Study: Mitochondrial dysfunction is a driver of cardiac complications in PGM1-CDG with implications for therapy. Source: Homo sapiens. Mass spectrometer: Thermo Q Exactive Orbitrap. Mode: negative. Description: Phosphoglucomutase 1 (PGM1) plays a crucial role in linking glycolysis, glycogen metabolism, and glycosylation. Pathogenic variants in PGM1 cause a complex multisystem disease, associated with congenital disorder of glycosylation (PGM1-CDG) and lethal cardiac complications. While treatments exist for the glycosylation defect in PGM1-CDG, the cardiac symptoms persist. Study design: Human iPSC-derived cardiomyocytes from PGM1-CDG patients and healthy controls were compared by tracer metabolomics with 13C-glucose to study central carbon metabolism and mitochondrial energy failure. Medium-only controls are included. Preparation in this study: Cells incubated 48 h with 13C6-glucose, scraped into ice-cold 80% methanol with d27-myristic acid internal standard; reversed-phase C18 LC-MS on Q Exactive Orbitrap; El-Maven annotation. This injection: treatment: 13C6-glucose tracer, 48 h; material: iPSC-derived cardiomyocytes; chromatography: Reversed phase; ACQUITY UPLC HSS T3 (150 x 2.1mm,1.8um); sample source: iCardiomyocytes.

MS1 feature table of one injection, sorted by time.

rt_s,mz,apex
1485,209.166,6.8e5
1485,454.282,6.4e5
1485,171.103,6.3e5
1485,227.129,1.6e7
1485,229.144,4.1e6
1485,184.134,3.9e6
1485,310.166,1.6e6
1485,266.140,1.1e6
1485,143.127,4.8e5
1486,183.139,1.5e6
1486,510.364,1.3e6
1486,370.187,5.1e5
1486,240.124,1.2e6
1487,301.213,5.8e5
1488,184.134,5.2e6
1488,166.124,9.1e5
1488,140.145,5.1e5
1488,286.238,5.5e5
1488,456.297,5.2e5
1488,340.139,5.2e5
1489,229.144,1.1e7
1489,511.340,2.6e6
1489,330.192,7.0e5
1489,285.182,6.8e5
1489,510.392,1.9e6
1489,226.139,1.4e6
1489,328.176,6.3e5
1489,225.161,5.2e5
1490,343.259,1.1e7
1490,344.207,3.6e6
1490,237.161,6.3e5
1490,340.285,5.1e5
1490,297.190,1.7e6
1490,319.215,7.5e5
1491,238.145,1.8e6
1491,199.134,1.0e6
1491,113.097,5.6e5
1492,132.924,5.5e6
1492,283.239,2.2e6
1492,324.145,5.9e5
1492,159.103,6.3e6
1492,116.921,4.7e6
1493,116.929,1.2e7
1493,242.176,6.3e6
1493,238.109,1.0e6
1493,138.093,7.9e5
1494,289.165,8.0e5
1494,243.171,2.5e6
1494,187.098,6.7e5
1495,210.145,1.2e6
1495,142.087,7.7e5
1495,197.118,7.4e5
1496,313.185,6.3e5
1497,523.340,1.3e6
1497,296.150,1.0e6
1497,209.118,7.9e5
1497,312.181,3.9e6
1497,356.207,2.9e6
1497,483.308,6.3e5
1498,236.096,8.5e5
1499,213.150,1.0e6
1500,222.150,1.2e6
1500,357.210,5.2e5
1501,298.166,1.1e6
1501,256.119,6.5e5
1501,352.158,5.0e5
1501,228.160,1.4e7
1501,141.092,1.3e7
1501,116.929,1.1e7
1502,226.151,8.5e5
1503,268.155,5.1e6
1503,227.176,2.5e6
1503,229.164,1.8e6
1505,272.187,2.0e6
1505,507.345,1.6e6
1505,304.176,5.0e5
1505,87.009,4.7e6
1506,226.139,5.4e5
1506,354.191,2.4e6
1506,508.348,5.4e5
1507,256.155,1.2e7
1507,347.233,1.7e6
1507,225.150,1.2e6
1507,210.145,7.5e5
1507,574.387,6.9e5
1507,407.255,6.6e5
1507,354.264,4.8e5
1508,210.146,7.1e5
1508,254.176,5.9e6
1508,355.195,5.1e5
1509,223.095,4.1e6
1509,255.171,7.0e5
1510,367.296,1.3e6
1510,369.275,5.0e5
1510,155.002,1.5e6
1510,183.139,1.3e6
1510,255.179,8.6e5
1510,285.218,5.3e5
1511,226.151,5.0e5
1512,522.356,1.9e6
1512,187.134,5.2e5
1513,295.202,1.3e7
1513,303.229,2.2e6
1513,214.181,1.7e6
1513,239.177,1.4e6
1513,144.103,5.2e5
1515,298.275,5.6e5
1516,284.150,1.9e6
1516,208.101,7.6e5
1516,290.197,4.9e5
1517,153.092,1.0e6
1517,201.150,6.9e5
1517,295.155,6.2e5
1519,284.186,2.6e6
1519,143.108,1.3e7
1519,340.212,6.5e6
1519,209.106,1.4e6
1519,237.161,5.1e5
1521,241.192,1.2e6
1521,264.160,8.6e5
1522,296.186,1.1e7
1522,328.249,6.3e5
1522,151.077,5.9e5
1523,243.171,1.7e6
1523,303.192,1.7e6
1523,378.189,4.9e5
1523,425.338,1.4e7
1523,288.181,5.5e6
1523,301.213,1.5e6
1523,207.150,1.5e6
1524,277.192,4.7e5
1524,297.218,1.7e6
1524,312.127,1.6e6
1524,411.323,1.2e6
1525,226.181,1.9e6
1525,154.124,9.4e5
1525,606.486,5.3e5
1526,98.061,4.1e6
1526,536.371,7.0e5
1527,184.171,2.0e6
1527,171.122,9.1e5
1527,469.329,7.6e5
1527,521.361,7.6e5
1527,537.355,7.3e5
1527,219.143,6.3e5
1527,451.318,5.4e5
1527,322.163,3.8e6
1527,481.329,3.3e6
1527,467.313,2.5e6
1527,267.179,1.3e6
1527,503.311,6.4e5
1527,489.295,6.4e5
1527,236.202,5.4e5
1528,413.302,1.6e6
1528,399.286,8.6e5
1528,269.195,7.3e5
1528,253.145,5.1e5
1529,257.187,3.9e6
1529,498.355,1.6e6
1529,171.150,1.5e6
1529,85.030,9.4e5
1529,266.176,7.7e6
1529,317.208,2.3e6
1530,119.035,5.3e6
1530,385.307,1.1e6
1530,484.340,1.0e6
1530,233.118,9.8e5
1531,210.114,6.0e5
1531,73.030,3.8e6
1532,342.191,7.4e5
1533,524.408,8.5e5
1533,523.376,4.0e6
1533,509.361,3.0e6
1533,525.392,1.8e6
1533,511.376,1.4e6
1533,350.233,1.2e6
1534,142.124,6.3e6
1534,139.077,2.0e6
1534,285.226,1.5e6
1534,318.184,8.4e5
1534,194.119,5.6e5
1534,284.242,5.4e5
1535,344.243,1.0e7
1535,198.150,2.7e6
1535,325.213,1.1e6
1535,284.132,1.0e6
1535,337.286,1.0e6
1535,222.114,8.1e5
1536,343.259,1.3e7
1536,510.392,8.8e5
1536,280.155,7.5e5
1536,284.223,7.0e6
1536,283.239,3.3e6
1536,319.215,6.3e5
1537,339.228,1.9e6
1538,266.212,5.0e5
1538,342.300,1.3e7
1538,320.199,4.7e5
1539,373.270,4.7e5
1542,211.134,1.0e7
1542,145.087,1.8e6
1542,127.113,5.0e5
1542,240.124,4.7e5
1542,116.929,8.8e6
1542,73.030,3.7e6
1544,282.171,2.5e6
1544,183.139,1.8e6
1544,338.197,9.0e5
1545,328.285,1.2e7
1545,201.150,1.6e6
1546,193.123,6.4e5
1547,302.197,1.9e6
1547,196.171,1.3e6
1548,240.124,5.8e5
1550,327.228,2.3e6
1550,127.001,2.0e6
1551,223.020,1.7e6
1551,169.012,5.3e5
1551,262.145,6.4e5
1552,298.166,1.4e6
1552,223.134,1.1e6
1553,242.176,1.5e7
1553,312.218,2.8e6
1553,371.255,2.6e6
1554,252.197,1.8e6
1554,292.155,1.6e6
1555,155.108,5.6e5
1555,359.254,2.4e6
1555,265.200,6.0e5
1556,73.030,3.2e6
1556,102.056,2.8e6
1556,354.191,1.3e6
1557,357.239,1.5e6
1557,308.186,1.3e6
1557,298.275,1.2e6
1557,415.318,7.1e5
1557,526.387,5.7e5
1558,239.060,2.0e6
1558,251.213,1.4e6
1558,252.160,1.2e6
1558,325.202,1.2e6
1558,267.208,7.7e5
1558,223.028,5.9e5
1558,264.197,3.4e6
1558,329.244,3.2e6
1558,327.265,7.3e5
1559,310.202,1.1e7
1559,228.160,7.0e6
1559,240.197,7.2e5
1560,192.139,3.7e6
1561,181.124,1.0e6
1562,335.234,1.2e6
1562,293.223,6.6e5
1562,281.223,4.1e6
1562,316.212,1.5e6
1562,186.150,8.8e5
1563,116.929,9.3e6
1563,208.134,5.8e6
1563,561.403,7.0e5
1563,281.187,5.5e5
1564,334.249,6.5e6
1564,401.338,1.0e6
1565,366.301,5.5e5
1565,292.192,3.1e6
1565,299.186,1.1e6
1566,243.160,9.7e5
1566,209.138,7.3e5
1567,322.202,9.5e5
1567,372.202,6.5e5
1569,354.228,6.4e6
1569,299.197,5.2e5
1570,241.156,7.7e5
1571,283.104,2.8e6
1571,223.083,6.9e5
1571,345.275,1.5e6
1571,221.166,4.8e5
1572,368.317,8.4e5
1572,329.216,8.2e5
1572,393.348,7.6e5
1573,365.244,2.5e6
1573,187.134,8.4e5
1574,169.048,9.8e5
1574,224.075,6.7e5
1574,395.255,9.4e5
1575,303.229,5.9e5
1575,366.247,5.4e5
1576,224.129,1.5e6
1576,318.228,7.9e5
1576,285.255,5.3e5
1576,302.189,4.9e5
1576,326.233,1.3e7
1577,266.212,5.3e6
1577,509.397,5.0e5
1577,142.124,5.2e6
1577,140.108,2.2e6
1577,324.178,1.1e6
1577,194.155,9.3e5
1577,493.365,6.3e5
1577,324.237,6.0e5
1577,582.486,4.9e5
1578,73.030,2.9e6
1578,416.022,2.5e6
1578,256.192,2.1e6
1578,279.208,1.6e6
1578,383.255,5.0e6
1578,296.132,1.2e6
1578,223.145,9.0e5
1580,323.233,2.9e6
1580,236.105,1.3e6
1580,221.155,9.5e5
1580,220.147,4.7e5
1580,286.202,1.7e6
1580,250.145,1.4e6
1580,315.192,1.1e6
1580,100.077,8.0e5
1580,351.228,5.1e5
1581,326.197,1.7e6
1581,369.275,7.3e5
1581,250.181,1.4e6
1581,355.223,9.3e5
1582,239.165,8.2e5
1583,254.176,4.0e6
1583,372.239,1.7e6
1584,363.228,9.9e5
1584,315.228,8.8e5
1584,174.114,6.3e5
1585,309.254,6.0e5
1585,309.170,5.4e5
1585,312.290,8.2e6
1585,309.218,1.4e6
1586,283.239,4.0e6
1586,319.215,1.1e6
1586,369.239,3.4e6
1587,336.218,5.3e5
1588,262.181,1.2e6
1589,240.197,7.3e5
1589,195.139,6.8e5
1589,239.129,3.7e6
1589,395.328,1.3e6
1589,427.282,8.4e5
1591,412.270,6.6e5
1591,407.255,5.9e5
1592,371.255,1.6e6
1592,375.278,1.1e6
1592,339.301,7.3e6
1592,278.176,2.7e6
1592,566.455,7.7e5
1592,238.218,7.2e5
1592,254.213,4.7e5
1593,401.338,1.3e6
1593,385.307,1.2e6
1593,198.114,1.0e6
1593,228.180,4.7e5
1593,181.171,7.2e5
1595,227.177,3.5e6
1595,183.187,2.8e6
1595,154.088,1.4e6
1595,234.150,1.3e6
1595,241.192,6.9e5
1595,305.163,6.8e5
1595,316.168,5.0e5
1595,251.153,4.9e5
1595,342.228,1.5e7
1595,199.145,9.8e6
1595,269.187,9.7e6
1595,340.212,6.2e6
1595,216.161,2.4e6
1595,236.129,2.1e6
1595,329.208,1.6e6
1595,496.340,1.2e6
1595,318.184,1.1e6
1596,384.239,6.7e5
1596,509.360,1.0e6
1597,325.202,1.7e6
1599,702.517,2.1e6
1599,494.397,4.8e5
1599,316.249,2.2e6
1599,320.223,1.0e6
1599,256.228,1.0e6
1599,576.422,9.5e5
1599,480.218,9.3e5
1599,282.199,5.3e5
1600,276.160,1.0e7
1600,384.242,8.7e5
1600,697.538,2.6e6
1600,436.282,6.4e5
1601,575.419,2.5e6
1601,629.465,6.6e5
1601,259.137,9.3e5
1602,236.166,8.8e5
1603,356.243,9.1e5
1603,393.275,6.9e5
1604,319.202,5.8e5
1605,266.212,7.5e6
1605,373.270,1.2e6
1605,306.171,6.8e5
1605,326.233,1.1e7
1607,300.218,2.3e6
1607,317.200,1.1e6
1607,281.223,1.3e7
